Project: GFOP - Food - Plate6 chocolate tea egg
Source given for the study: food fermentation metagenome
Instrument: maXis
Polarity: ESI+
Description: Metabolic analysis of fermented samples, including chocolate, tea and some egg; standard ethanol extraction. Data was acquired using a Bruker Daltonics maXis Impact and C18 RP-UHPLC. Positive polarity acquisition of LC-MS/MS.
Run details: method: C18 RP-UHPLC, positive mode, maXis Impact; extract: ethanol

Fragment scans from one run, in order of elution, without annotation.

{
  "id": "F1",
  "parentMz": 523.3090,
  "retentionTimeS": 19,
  "ms2": {"182.081": 999, "165.054": 990, "175.107": 667, "136.075": 580, "158.080": 195, "176.110": 164, "249.077": 141, "147.044": 115, "123.045": 105, "183.087": 89, "166.058": 76, "387.157": 73, "394.136": 73, "348.067": 69, "137.076": 67, "231.065": 67, "129.101": 65, "521.196": 53, "119.050": 49, "130.050": 45}
}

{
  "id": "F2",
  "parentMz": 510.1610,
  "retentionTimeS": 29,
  "ms2": {"166.086": 999, "120.080": 953, "167.089": 114, "121.084": 94, "153.017": 90, "149.060": 64, "131.049": 46}
}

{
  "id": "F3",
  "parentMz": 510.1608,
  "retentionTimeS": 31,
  "ms2": {"166.086": 999, "120.080": 870, "167.088": 112, "121.083": 85, "153.018": 83, "149.059": 63, "131.048": 44}
}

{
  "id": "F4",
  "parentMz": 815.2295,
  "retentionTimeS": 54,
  "ms2": {"188.070": 999, "205.096": 491, "305.066": 257, "443.098": 236, "425.086": 176, "287.055": 171, "139.038": 153, "307.081": 139, "127.040": 132, "317.066": 131, "275.057": 125, "189.074": 110, "146.059": 98, "263.055": 93, "179.033": 78, "611.141": 73, "444.100": 61, "306.070": 56, "151.036": 53, "206.102": 52, "299.058": 51, "188.037": 47, "288.055": 42, "308.084": 41}
}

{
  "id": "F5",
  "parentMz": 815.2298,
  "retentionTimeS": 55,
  "ms2": {"188.070": 999, "205.097": 514, "305.066": 325, "443.096": 309, "275.056": 204, "307.082": 199, "287.054": 197, "189.073": 185, "127.038": 158, "139.039": 142, "317.066": 132, "425.088": 132, "263.054": 109, "611.138": 102, "206.101": 83, "179.034": 75, "444.100": 70, "306.070": 54, "299.056": 51, "426.086": 46, "146.060": 45, "151.038": 44, "196.093": 42, "289.066": 42, "288.062": 41}
}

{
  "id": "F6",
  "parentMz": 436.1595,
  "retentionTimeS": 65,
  "ms2": {"165.054": 999, "333.096": 464, "139.038": 282, "177.054": 118, "334.102": 104, "166.057": 94, "163.038": 92, "181.050": 71, "195.063": 68, "205.053": 66, "223.057": 63, "250.104": 47}
}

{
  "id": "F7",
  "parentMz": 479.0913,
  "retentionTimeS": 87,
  "ms2": {"139.038": 999, "363.039": 228, "243.018": 201, "381.049": 168, "261.027": 149, "165.057": 115, "345.029": 98, "181.050": 94, "225.008": 77, "140.038": 75, "333.094": 61, "337.023": 58, "163.038": 49, "335.058": 47, "364.044": 44, "319.048": 44, "191.033": 44, "262.032": 44, "393.050": 41, "239.028": 41, "255.018": 41, "257.032": 40}
}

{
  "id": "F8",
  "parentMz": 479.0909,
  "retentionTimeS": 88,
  "ms2": {"139.038": 999, "363.038": 259, "261.027": 188, "381.049": 174, "243.016": 100, "140.041": 94, "225.008": 85, "345.029": 85, "139.008": 73, "337.026": 68, "257.033": 57, "239.024": 55, "237.010": 54, "333.102": 53, "165.057": 51, "349.025": 51, "335.056": 50, "163.040": 50, "263.038": 45, "393.051": 45}
}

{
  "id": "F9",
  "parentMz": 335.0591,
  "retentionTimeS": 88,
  "ms2": {"139.038": 999, "147.043": 779, "165.053": 709, "163.038": 222, "119.048": 106, "135.041": 101, "140.043": 97, "177.056": 87, "159.044": 81, "195.067": 80, "228.977": 68, "153.055": 67, "141.046": 58, "223.059": 56, "166.055": 51, "181.047": 44}
}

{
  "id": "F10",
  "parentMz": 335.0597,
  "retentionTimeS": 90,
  "ms2": {"147.043": 999, "139.038": 878, "165.054": 769, "119.049": 227, "163.037": 171, "195.063": 101, "140.041": 94, "135.041": 88, "223.062": 84, "177.051": 70, "261.028": 65, "181.057": 59, "257.034": 59, "166.057": 52, "153.052": 48, "210.971": 47}
}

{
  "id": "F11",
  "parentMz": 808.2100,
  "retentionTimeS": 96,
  "ms2": {"165.054": 999, "485.107": 498, "139.038": 387, "333.096": 256, "315.086": 183, "486.112": 166, "166.058": 116, "177.053": 115, "153.017": 66, "507.070": 54, "334.100": 45, "316.088": 45}
}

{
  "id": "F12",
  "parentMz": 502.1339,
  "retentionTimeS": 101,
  "ms2": {"165.055": 999, "139.038": 967, "153.017": 318, "177.055": 199, "333.101": 148, "166.057": 142, "140.039": 105, "205.049": 67, "315.087": 64, "189.054": 56, "147.041": 45, "195.078": 45}
}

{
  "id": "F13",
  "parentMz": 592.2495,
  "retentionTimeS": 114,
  "ms2": {"250.106": 999, "205.050": 252, "418.146": 198, "139.038": 157, "251.109": 141, "127.039": 134, "400.137": 134, "287.052": 125, "262.105": 112, "327.086": 100, "355.083": 81, "305.064": 75, "177.053": 73, "163.038": 65, "274.107": 53, "179.031": 52, "206.054": 50, "165.052": 49, "401.146": 41, "419.155": 41}
}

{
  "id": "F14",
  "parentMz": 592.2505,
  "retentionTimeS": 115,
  "ms2": {"250.106": 999, "205.048": 258, "418.151": 221, "139.039": 176, "262.107": 171, "400.140": 166, "251.111": 155, "287.055": 147, "127.039": 132, "275.056": 106, "327.085": 94, "177.054": 82, "419.153": 62, "179.031": 59, "401.142": 53, "206.051": 53, "355.084": 52, "165.054": 47, "328.083": 43, "250.063": 43, "252.113": 41, "305.072": 41, "181.048": 41, "151.039": 40}
}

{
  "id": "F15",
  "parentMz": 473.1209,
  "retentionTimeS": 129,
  "ms2": {"315.061": 999, "297.049": 646, "84.959": 290, "163.039": 171, "316.061": 162, "195.089": 154, "102.969": 85, "279.041": 82, "298.054": 81, "301.073": 54, "120.981": 45, "283.066": 40, "287.065": 40}
}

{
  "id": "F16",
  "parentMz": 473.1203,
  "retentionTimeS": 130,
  "ms2": {"315.061": 999, "297.050": 602, "84.959": 274, "316.065": 144, "163.039": 124, "195.088": 85, "279.041": 80, "102.971": 80, "301.071": 76, "298.054": 57, "120.982": 43}
}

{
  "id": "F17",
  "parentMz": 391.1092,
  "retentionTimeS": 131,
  "ms2": {"195.087": 999, "138.066": 137, "196.090": 103}
}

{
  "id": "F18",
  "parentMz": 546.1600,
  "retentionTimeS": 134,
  "ms2": {"195.087": 999, "165.054": 633, "139.038": 343, "163.038": 251, "333.097": 167, "177.054": 120, "315.087": 101, "196.090": 88, "166.057": 87, "153.018": 79, "485.111": 44}
}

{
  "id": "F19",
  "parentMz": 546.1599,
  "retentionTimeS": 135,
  "ms2": {"165.054": 999, "195.087": 832, "139.038": 599, "163.038": 252, "177.054": 202, "333.096": 168, "315.086": 153, "166.058": 100, "153.017": 91, "334.100": 64, "196.089": 55, "485.110": 53, "140.042": 46}
}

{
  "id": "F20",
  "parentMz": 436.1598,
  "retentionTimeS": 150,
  "ms2": {"165.053": 999, "333.096": 610, "139.038": 386, "166.056": 120, "181.047": 112, "334.099": 94, "153.052": 72, "163.038": 69, "177.052": 69, "223.061": 58, "315.090": 54, "195.068": 51, "169.044": 50}
}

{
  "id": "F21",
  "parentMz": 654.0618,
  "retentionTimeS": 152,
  "ms2": {"277.033": 999, "487.046": 448, "303.013": 231, "278.035": 125, "488.050": 69, "465.062": 46, "394.992": 45, "505.057": 41}
}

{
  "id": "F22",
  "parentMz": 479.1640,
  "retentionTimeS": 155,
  "ms2": {"277.033": 999, "165.053": 466, "333.097": 347, "139.039": 159, "259.024": 148, "303.010": 90, "278.036": 79, "181.046": 78, "163.037": 60, "334.100": 47, "153.019": 43, "195.064": 43}
}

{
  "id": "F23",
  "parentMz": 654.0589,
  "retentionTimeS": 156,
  "ms2": {"277.033": 999, "487.046": 436, "303.012": 179, "278.036": 154, "488.053": 99, "394.989": 59, "447.053": 49, "505.055": 45, "465.063": 43, "259.022": 41}
}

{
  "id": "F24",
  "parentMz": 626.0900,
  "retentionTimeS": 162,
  "ms2": {"623.029": 999, "624.030": 217, "622.025": 104, "541.008": 95}
}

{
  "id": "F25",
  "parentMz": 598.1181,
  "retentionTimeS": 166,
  "ms2": {"449.081": 999, "257.043": 580, "139.036": 519, "483.055": 504, "409.088": 477, "127.038": 442, "247.058": 401, "465.045": 384, "311.049": 269, "287.051": 258, "431.072": 252, "363.038": 235, "275.052": 224, "250.106": 214, "365.055": 207, "271.059": 202, "205.049": 189, "291.080": 180, "279.025": 172, "345.026": 171, "357.024": 170, "255.014": 160, "301.066": 158, "313.066": 150, "289.066": 145, "375.037": 137, "123.041": 133, "297.029": 130, "135.044": 130, "410.093": 127, "151.038": 124, "163.038": 123, "258.047": 118, "347.040": 110, "432.073": 108, "259.057": 101}
}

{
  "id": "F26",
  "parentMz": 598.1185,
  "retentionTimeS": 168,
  "ms2": {"449.079": 999, "257.041": 525, "139.036": 406, "409.087": 401, "483.056": 390, "311.049": 356, "247.057": 333, "465.045": 299, "127.037": 292, "431.069": 272, "275.051": 268, "313.067": 260, "271.059": 248, "287.053": 209, "375.032": 208, "446.076": 173, "289.068": 170, "297.037": 169, "163.035": 163, "484.060": 152, "466.047": 140, "301.075": 135, "291.086": 133, "151.036": 132, "345.023": 132, "250.102": 123, "450.079": 117, "279.023": 115, "365.053": 110, "378.061": 109, "357.021": 108, "135.039": 108, "123.041": 106, "509.070": 106, "258.043": 105, "522.099": 103}
}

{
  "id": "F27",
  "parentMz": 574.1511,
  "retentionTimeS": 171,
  "ms2": {"165.053": 999, "139.037": 947, "127.037": 641, "163.037": 337, "271.057": 318, "287.052": 249, "333.093": 217, "177.053": 182, "409.087": 164, "315.084": 160, "123.043": 154, "289.069": 144, "275.052": 132, "151.037": 132, "135.042": 131, "247.056": 127, "291.084": 126, "301.068": 103, "166.056": 94, "257.044": 77, "153.016": 75, "485.108": 70, "233.041": 69, "259.058": 68, "187.038": 54, "243.064": 52, "334.094": 51, "178.056": 48, "167.030": 48, "229.046": 47, "140.039": 47, "283.059": 47, "205.046": 46, "261.070": 41}
}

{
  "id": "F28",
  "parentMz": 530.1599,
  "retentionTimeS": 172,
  "ms2": {"333.094": 999, "165.053": 557, "139.037": 444, "153.016": 431, "208.094": 363, "315.083": 308, "334.097": 186, "485.102": 178, "191.069": 140, "177.051": 137, "163.036": 102, "181.047": 87, "166.057": 76, "486.108": 59, "341.095": 55, "358.124": 54, "528.150": 53, "203.068": 49, "209.101": 46, "179.071": 45, "335.097": 44, "316.087": 42}
}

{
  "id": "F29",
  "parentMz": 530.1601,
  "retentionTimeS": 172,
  "ms2": {"333.094": 999, "153.017": 570, "139.036": 542, "165.053": 504, "208.094": 491, "315.082": 335, "485.107": 229, "191.067": 203, "177.052": 201, "334.098": 172, "205.048": 127, "163.037": 114, "190.083": 108, "181.047": 107, "341.098": 90, "316.085": 86, "153.053": 77, "358.125": 72, "166.055": 72, "179.069": 69, "297.070": 63, "528.146": 62, "486.102": 57, "209.098": 54, "273.070": 49, "193.046": 44}
}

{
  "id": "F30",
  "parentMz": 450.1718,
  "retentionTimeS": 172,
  "ms2": {"165.053": 999, "333.094": 444, "139.038": 394, "153.017": 181, "181.048": 147, "334.097": 101, "166.057": 90, "163.038": 68, "177.051": 68, "140.041": 60, "277.027": 46, "182.052": 45, "153.056": 43}
}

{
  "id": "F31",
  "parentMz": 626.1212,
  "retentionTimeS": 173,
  "ms2": {"623.027": 999, "624.030": 184, "622.022": 120, "165.053": 117, "541.004": 93, "139.037": 68}
}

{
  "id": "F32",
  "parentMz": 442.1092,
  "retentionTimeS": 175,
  "ms2": {"439.154": 999, "440.158": 318, "138.053": 271, "150.053": 200, "123.042": 176, "185.037": 102, "153.017": 101, "202.055": 98, "272.089": 48, "277.101": 45, "163.036": 42}
}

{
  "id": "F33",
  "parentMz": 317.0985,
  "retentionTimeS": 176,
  "ms2": {"153.017": 999, "165.051": 794, "123.042": 372, "147.041": 120, "149.057": 92, "166.056": 88, "207.064": 84, "154.020": 74, "127.035": 70, "139.037": 56, "189.057": 56, "161.051": 50, "195.058": 46}
}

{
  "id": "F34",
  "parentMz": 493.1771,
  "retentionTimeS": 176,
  "ms2": {"175.106": 999, "158.078": 667, "319.078": 262, "151.037": 247, "129.101": 180, "176.110": 99, "139.038": 93, "130.047": 92, "165.055": 90, "153.013": 83, "320.087": 82, "181.046": 51, "233.082": 49, "439.158": 41}
}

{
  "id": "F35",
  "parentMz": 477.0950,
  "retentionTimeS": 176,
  "ms2": {"477.096": 999, "153.017": 549, "139.035": 123, "305.066": 103, "158.080": 86, "192.005": 80, "162.025": 72, "263.008": 55}
}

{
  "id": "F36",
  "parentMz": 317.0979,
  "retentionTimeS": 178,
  "ms2": {"153.016": 999, "165.052": 917, "123.042": 365, "147.042": 251, "138.053": 170, "154.018": 144, "207.062": 140, "166.058": 104, "153.050": 101, "161.056": 97, "151.060": 57, "163.035": 54, "149.057": 50, "127.040": 49, "81.033": 48, "137.060": 46, "179.061": 44, "317.096": 43, "189.050": 43}
}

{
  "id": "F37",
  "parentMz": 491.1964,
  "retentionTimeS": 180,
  "ms2": {"165.052": 999, "317.097": 511, "175.104": 461, "158.080": 310, "250.104": 182, "318.099": 118, "123.041": 117, "205.045": 113, "166.057": 102, "147.042": 82, "207.064": 75, "177.051": 67, "139.036": 55, "153.016": 51, "153.050": 50, "176.109": 50, "287.056": 46, "130.046": 43}
}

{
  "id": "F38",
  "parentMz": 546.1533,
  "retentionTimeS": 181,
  "ms2": {"165.052": 999, "139.037": 518, "333.091": 319, "315.082": 146, "177.052": 137, "153.016": 115, "166.056": 93, "485.103": 75, "334.096": 67, "181.047": 49, "140.040": 47}
}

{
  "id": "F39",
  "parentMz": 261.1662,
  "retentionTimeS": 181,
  "ms2": {"131.047": 999, "103.052": 176, "202.119": 115, "114.100": 75, "132.050": 71, "201.135": 47, "261.167": 46}
}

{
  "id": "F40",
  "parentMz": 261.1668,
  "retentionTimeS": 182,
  "ms2": {"131.047": 999, "103.052": 216, "202.119": 103, "132.050": 87, "114.100": 83, "261.167": 49}
}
